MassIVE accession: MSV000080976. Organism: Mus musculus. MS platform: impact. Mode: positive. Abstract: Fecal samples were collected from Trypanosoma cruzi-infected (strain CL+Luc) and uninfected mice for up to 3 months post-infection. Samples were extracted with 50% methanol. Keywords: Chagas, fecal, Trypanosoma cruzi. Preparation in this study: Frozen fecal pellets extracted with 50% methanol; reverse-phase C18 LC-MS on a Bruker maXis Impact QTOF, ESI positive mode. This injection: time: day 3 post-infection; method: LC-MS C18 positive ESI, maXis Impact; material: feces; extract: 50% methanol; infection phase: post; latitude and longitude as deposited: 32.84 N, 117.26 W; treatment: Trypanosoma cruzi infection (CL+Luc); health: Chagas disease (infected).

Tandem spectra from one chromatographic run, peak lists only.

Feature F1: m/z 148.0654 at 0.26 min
**40-100%** 84.051
**10-40%** 84.087
**0-10%** 85.053

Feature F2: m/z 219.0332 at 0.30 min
**40-100%** 101.014, 119.024, 129.008, 147.019
**10-40%** 113.014, 130.009, 131.024, 137.035, 143.024, 148.020, 161.033, 162.999, 173.034, 190.991

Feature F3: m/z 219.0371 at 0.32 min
**40-100%** 101.014, 119.024, 129.008, 147.019
**10-40%** 113.014, 131.024, 137.034, 143.025, 144.988, 149.035, 161.034, 162.998, 173.036, 190.993

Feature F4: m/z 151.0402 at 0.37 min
**40-100%** 86.999, 105.008, 128.025
**10-40%** 68.989, 82.020, 96.994, 100.029, 106.008, 110.014, 110.040, 123.018, 135.035, 146.035
**0-10%** 88.996

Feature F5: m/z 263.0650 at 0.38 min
**40-100%** 147.018, 162.998, 190.993, 218.987
**10-40%** 119.025, 122.077, 129.008, 131.025, 145.040, 155.023, 161.035, 172.983, 173.034, 200.978

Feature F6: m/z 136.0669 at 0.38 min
**40-100%** 119.040
**10-40%** 92.030, 94.046, 110.041, 136.067
**0-10%** 82.045, 93.050, 120.046

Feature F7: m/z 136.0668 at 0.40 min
**40-100%** 119.040, 136.067
**10-40%** 92.031, 110.040
**0-10%** 82.048, 93.050, 94.046, 109.056, 120.042, 121.044

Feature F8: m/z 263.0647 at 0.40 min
**40-100%** 119.024, 129.008, 147.018, 173.034, 190.993, 218.988
**10-40%** 122.076, 131.024, 143.023, 155.024, 161.035, 163.000, 200.979, 229.046

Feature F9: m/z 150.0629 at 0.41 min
**40-100%** 84.050, 86.999, 105.009, 128.024, 135.035
**10-40%** 68.989, 82.020, 96.995, 100.030, 110.014, 110.041, 123.019, 129.026, 146.034

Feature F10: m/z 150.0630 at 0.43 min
**40-100%** 84.050, 86.998, 105.008, 110.040, 128.024
**10-40%** 68.989, 82.021, 96.991, 100.030, 110.014, 123.018, 133.055, 135.036, 146.034

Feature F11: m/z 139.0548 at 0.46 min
**40-100%** 93.051, 110.040, 119.040, 137.051
**10-40%** 82.046, 92.029, 94.047, 120.042, 121.044
**0-10%** 81.052, 95.066, 103.059, 139.056

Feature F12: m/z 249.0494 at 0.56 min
**40-100%** 136.067, 147.019
**10-40%** 101.014, 113.012, 119.024, 129.010, 137.049, 143.024, 149.017, 161.035, 173.031, 184.977
**0-10%** 86.101, 155.025

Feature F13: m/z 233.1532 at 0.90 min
**40-100%** 198.933, 216.944
**10-40%** 74.067, 86.103, 132.107, 134.948, 168.931, 174.993, 186.938, 230.933

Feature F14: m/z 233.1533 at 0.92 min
**40-100%** 74.066, 86.102, 198.934, 216.945
**10-40%** 132.107, 168.927, 174.985, 184.974

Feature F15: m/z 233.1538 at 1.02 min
**40-100%** 74.066, 86.103, 174.990, 198.934, 216.944
**10-40%** 84.087, 84.967, 120.086, 158.067, 159.096, 185.089, 221.064

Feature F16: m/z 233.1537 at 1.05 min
**40-100%** 74.067, 86.102, 132.106, 198.934, 216.946
**10-40%** 84.087, 84.964, 86.012, 158.932, 160.081, 185.087, 195.078, 203.945, 204.951

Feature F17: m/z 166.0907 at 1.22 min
**40-100%** 84.965, 103.060, 120.085
**10-40%** 79.060, 102.975, 105.051, 133.987, 142.990
**0-10%** 77.045, 93.076, 115.975, 119.074, 124.976, 148.043

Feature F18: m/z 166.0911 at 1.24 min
**40-100%** 84.966, 103.060, 120.085
**10-40%** 91.060, 102.976, 133.984, 142.989
**0-10%** 79.060, 105.050, 115.975, 116.936, 117.063, 120.986, 121.088

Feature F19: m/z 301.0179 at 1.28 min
**40-100%** 186.095, 221.064
**10-40%** 108.074, 146.020, 185.086, 230.934, 248.943, 266.951
**0-10%** 150.062, 164.026, 205.038, 212.925, 223.060, 276.079

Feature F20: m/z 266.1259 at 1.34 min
**40-100%** 150.082
**10-40%** 107.054, 221.170
**0-10%** 110.076, 136.938, 151.087, 206.123, 234.959, 242.038, 252.963, 260.047

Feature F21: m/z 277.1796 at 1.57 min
**40-100%** 234.955
**10-40%** 100.081, 118.092, 136.081, 198.936, 216.946, 235.954, 236.955, 252.966
**0-10%** 84.966, 91.062, 116.075, 119.053, 230.932

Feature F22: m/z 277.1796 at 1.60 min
**40-100%** 234.955
**10-40%** 100.081, 118.092, 136.080, 198.935, 216.946, 235.954, 252.964
**0-10%** 91.058, 116.074, 119.055, 213.929, 236.951, 253.966

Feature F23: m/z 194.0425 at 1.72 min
**40-100%** 177.016
**10-40%** 107.054, 135.049
**0-10%** 97.016, 125.012, 150.005, 159.007, 178.020

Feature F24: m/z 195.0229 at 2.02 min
**40-100%** 177.016
**10-40%** 107.052, 135.049, 178.018
**0-10%** 122.011, 159.005, 174.991

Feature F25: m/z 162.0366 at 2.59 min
**40-100%** 116.054, 144.050
**10-40%** 89.045, 107.055, 117.060, 134.064, 145.056, 146.065
**0-10%** 105.050, 106.072, 119.024, 133.057, 135.069, 148.044

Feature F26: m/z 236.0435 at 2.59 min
**40-100%** 162.059
**10-40%** 134.065, 144.049, 210.047, 220.032
**0-10%** 116.054, 136.078, 163.061, 192.037, 202.021, 208.032, 218.013, 228.060

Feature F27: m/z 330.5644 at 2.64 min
**40-100%** 162.060
**10-40%** 238.042, 256.053, 264.021, 282.032
**0-10%** 144.049, 163.063, 190.054, 192.037, 202.022, 210.048, 220.032, 246.012, 254.037

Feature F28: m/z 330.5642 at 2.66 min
**40-100%** 162.060
**10-40%** 220.032, 238.042, 256.053, 264.022, 282.032
**0-10%** 144.049, 163.063, 192.038, 202.021, 210.048, 228.058, 246.011, 254.037

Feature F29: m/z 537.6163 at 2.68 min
**40-100%** 162.060, 208.065, 282.032, 453.063
**10-40%** 163.063, 190.054, 264.021, 454.067, 471.073
**0-10%** 209.068, 246.012, 283.034, 300.042, 472.077

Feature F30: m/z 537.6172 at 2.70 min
**40-100%** 162.060, 208.065, 282.032, 453.063
**10-40%** 190.054, 264.022, 454.067, 471.073
**0-10%** 163.063, 209.067, 246.011, 283.036, 300.042, 472.076

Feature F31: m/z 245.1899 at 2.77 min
**40-100%** 162.060
**10-40%** 86.102, 134.065, 144.049, 174.026, 192.037, 202.022, 210.048, 220.032, 228.057, 238.042
**0-10%** 116.055, 208.034, 218.016

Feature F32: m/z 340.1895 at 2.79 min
**40-100%** 147.060
**10-40%** 121.079, 162.062, 282.034, 322.180
**0-10%** 84.087, 110.076, 119.063, 120.086, 163.092, 202.023, 256.052, 264.016, 340.189

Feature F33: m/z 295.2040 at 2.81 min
**40-100%** 107.054, 206.121, 278.178
**10-40%** 102.097, 149.064, 161.113, 162.061, 191.038, 207.126, 208.058, 226.051, 234.037, 252.048, 295.203

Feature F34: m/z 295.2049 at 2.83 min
**40-100%** 107.054, 136.081, 206.121
**10-40%** 91.061, 110.076, 119.054, 120.051, 120.086, 161.112, 190.048, 224.054, 226.050, 252.048, 278.178

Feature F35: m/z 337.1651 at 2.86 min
**40-100%** 234.127
**10-40%** 235.133, 282.033
**0-10%** 84.088, 86.041, 110.076, 120.087, 129.108, 136.080, 147.061, 162.060, 206.120, 264.022, 294.182

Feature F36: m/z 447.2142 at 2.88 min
**40-100%** 145.033, 177.059
**10-40%** 175.043, 178.062, 311.093
**0-10%** 117.041

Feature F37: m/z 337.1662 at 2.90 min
**40-100%** 206.120, 234.128
**10-40%** 84.088, 100.082, 107.055, 110.076, 114.097, 146.066, 162.059, 207.124, 235.135, 282.035
**0-10%** 147.065, 177.060

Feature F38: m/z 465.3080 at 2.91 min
**40-100%** 100.082, 130.091, 171.153, 465.309
**10-40%** 201.165, 208.075, 209.106, 237.100
**0-10%** 116.076, 129.107, 136.080, 172.158, 191.096, 349.215

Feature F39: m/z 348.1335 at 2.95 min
**40-100%** 132.049, 330.123, 348.134
**10-40%** 105.062, 244.112, 248.142, 329.116
**0-10%** 84.086, 129.107, 176.073, 216.115, 249.127, 328.006, 331.126

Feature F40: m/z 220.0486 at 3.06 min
**40-100%** 146.065, 202.022
**10-40%** 107.055, 128.055, 130.072, 132.048, 147.070, 162.060, 184.011, 204.039
**0-10%** 118.071, 120.086, 121.071, 129.054

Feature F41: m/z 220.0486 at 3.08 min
**40-100%** 107.054, 146.065, 202.023
**10-40%** 118.070, 128.055, 147.068, 156.061, 162.061, 184.011, 204.037
**0-10%** 121.070, 132.051, 183.030, 192.040

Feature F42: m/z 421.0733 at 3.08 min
**40-100%** 248.026, 266.037
**10-40%** 146.064, 186.028, 220.031, 222.047, 230.017, 238.041, 240.056, 267.041, 276.200, 321.222, 339.231, 421.075

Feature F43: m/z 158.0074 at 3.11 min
**40-100%** 128.055, 129.062
**10-40%** 104.055, 130.068, 132.050, 133.056, 146.064
**0-10%** 79.002, 102.051, 105.049, 117.063, 125.010, 143.035, 147.067

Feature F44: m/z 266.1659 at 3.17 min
**40-100%** 137.065
**10-40%** 105.075, 120.086, 121.089, 144.088, 177.058, 180.018, 191.075, 219.071
**0-10%** 72.088, 94.047, 130.070, 152.021, 218.086

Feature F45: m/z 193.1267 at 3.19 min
**40-100%** 91.060, 105.076, 128.055, 133.106, 146.065
**10-40%** 129.056, 131.090, 132.049, 147.068, 191.159
**0-10%** 79.061, 107.054, 119.091, 147.123

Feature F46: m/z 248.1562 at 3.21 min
**40-100%** 155.123, 225.095
**10-40%** 84.087, 91.060, 107.054, 112.117, 113.076, 131.054, 210.071, 226.098
**0-10%** 103.060, 119.054, 182.077, 197.101

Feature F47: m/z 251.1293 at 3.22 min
**40-100%** 107.055, 112.119, 155.123, 205.023, 223.032, 225.095, 226.099, 241.041
**10-40%** 84.088, 91.060, 121.070, 131.054, 156.127, 234.955

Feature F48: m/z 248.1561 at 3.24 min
**40-100%** 155.123, 225.095
**10-40%** 84.087, 91.060, 107.055, 112.117, 113.076, 131.054, 210.071, 223.032, 226.098
**0-10%** 120.062, 182.076, 205.020

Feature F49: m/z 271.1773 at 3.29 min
**40-100%** 107.054, 150.072, 155.123
**10-40%** 84.087, 112.118, 113.077, 121.069, 135.051, 163.079, 165.097, 191.075, 206.120, 211.038, 223.032

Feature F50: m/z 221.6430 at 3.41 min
**40-100%** 107.055, 162.059
**10-40%** 206.121
**0-10%** 108.057, 121.069, 134.065, 144.050, 163.063

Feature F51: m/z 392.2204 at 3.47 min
**40-100%** 98.102, 199.148, 319.177
**10-40%** 86.102, 88.081, 120.086, 155.123, 171.153, 177.059, 320.181
**0-10%** 137.067, 142.127, 181.138, 200.151

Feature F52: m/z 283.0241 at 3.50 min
**40-100%** 152.021
**10-40%** 92.056, 108.050, 132.017, 156.017
**0-10%** 86.013, 110.068, 135.081, 145.035, 145.108, 153.024, 154.018

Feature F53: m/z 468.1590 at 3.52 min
**40-100%** 468.160
**10-40%** 206.122, 236.132
**0-10%** 137.064, 147.048, 235.149, 276.212, 277.194, 294.038, 306.220, 307.202, 324.233, 352.077, 455.258

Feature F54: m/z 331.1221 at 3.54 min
**40-100%** 149.064, 152.075
**10-40%** 121.071, 123.049, 124.081, 161.064, 170.085, 259.117
**0-10%** 84.086, 107.091, 119.090, 150.066, 162.065, 165.065

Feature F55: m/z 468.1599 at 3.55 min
**40-100%** 206.121, 468.159
**10-40%** 177.060, 236.132, 455.256
**0-10%** 137.064, 147.049, 149.067, 250.149, 277.194, 294.222, 306.219, 307.204, 324.232

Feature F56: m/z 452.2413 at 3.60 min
**40-100%** 146.086
**10-40%** 86.102, 100.082, 156.071, 259.168
**0-10%** 126.097, 147.090, 206.122, 213.165, 239.179, 241.158, 329.124, 347.131, 365.141

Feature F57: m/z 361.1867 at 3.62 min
**40-100%** 289.166, 361.187
**10-40%** 290.168

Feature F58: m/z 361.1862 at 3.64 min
**40-100%** 289.166, 361.186
**10-40%** 290.169

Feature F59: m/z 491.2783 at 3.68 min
**40-100%** 145.066, 199.148, 227.143
**10-40%** 98.101, 116.076, 120.087, 171.155, 200.154, 263.144
**0-10%** 86.102, 146.070, 405.164, 489.236, 491.281

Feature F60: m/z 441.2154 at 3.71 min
**40-100%** 147.049, 206.121, 225.094, 441.215
**10-40%** 98.066, 110.077, 137.065, 157.113, 204.106, 233.094, 267.106, 277.194, 285.117, 292.204
